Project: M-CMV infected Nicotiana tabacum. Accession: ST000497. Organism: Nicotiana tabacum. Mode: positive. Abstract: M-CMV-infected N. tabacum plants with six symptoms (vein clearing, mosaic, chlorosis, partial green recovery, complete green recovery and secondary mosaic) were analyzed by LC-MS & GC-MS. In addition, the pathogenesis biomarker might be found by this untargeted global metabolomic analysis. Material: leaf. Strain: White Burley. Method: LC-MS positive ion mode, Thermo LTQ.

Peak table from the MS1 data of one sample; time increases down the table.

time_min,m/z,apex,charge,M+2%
0.67,90.0,7.2e4,-,-
0.68,120.0,3.7e5,1,4
0.68,206.1,9.4e4,-,-
0.69,148.1,2.5e6,1,2
0.69,170.0,4.0e5,-,-
0.69,84.0,1.7e5,-,-
0.69,339.2,1.4e5,1,8
0.69,204.2,1.3e5,-,-
0.69,357.3,9.8e4,1,-
0.69,188.0,9.4e4,-,-
0.69,356.4,8.6e4,-,-
0.69,187.2,8.0e4,-,-
0.69,201.2,7.0e4,-,-
0.69,152.1,5.1e4,-,-
0.70,205.1,8.2e5,-,-
0.70,169.1,3.1e5,-,-
0.70,176.1,1.5e5,1,-
0.70,145.0,6.7e4,-,-
0.71,198.0,3.4e5,1,5
0.71,309.2,1.5e5,-,-
0.71,137.0,2.4e5,-,-
0.71,180.1,5.5e4,-,-
0.72,118.1,3.8e5,1,-
0.72,242.1,2.4e5,1,-
0.72,179.2,7.3e4,-,-
0.72,310.2,6.2e4,1,4
0.73,138.0,2.7e5,1,-
0.73,374.3,1.7e5,1,8
0.73,93.0,1.4e5,1,3
0.73,160.1,1.0e5,-,-
0.73,154.1,8.8e4,-,-
0.73,191.2,8.5e4,1,-
0.74,373.4,5.6e4,-,-
0.75,231.0,9.2e4,1,6
0.75,116.0,6.2e5,1,-
0.75,434.1,3.0e5,1,4
0.75,86.0,2.6e5,1,-
0.76,193.0,2.9e5,1,-
0.77,226.1,3.9e5,1,6
0.77,272.0,2.3e5,1,-
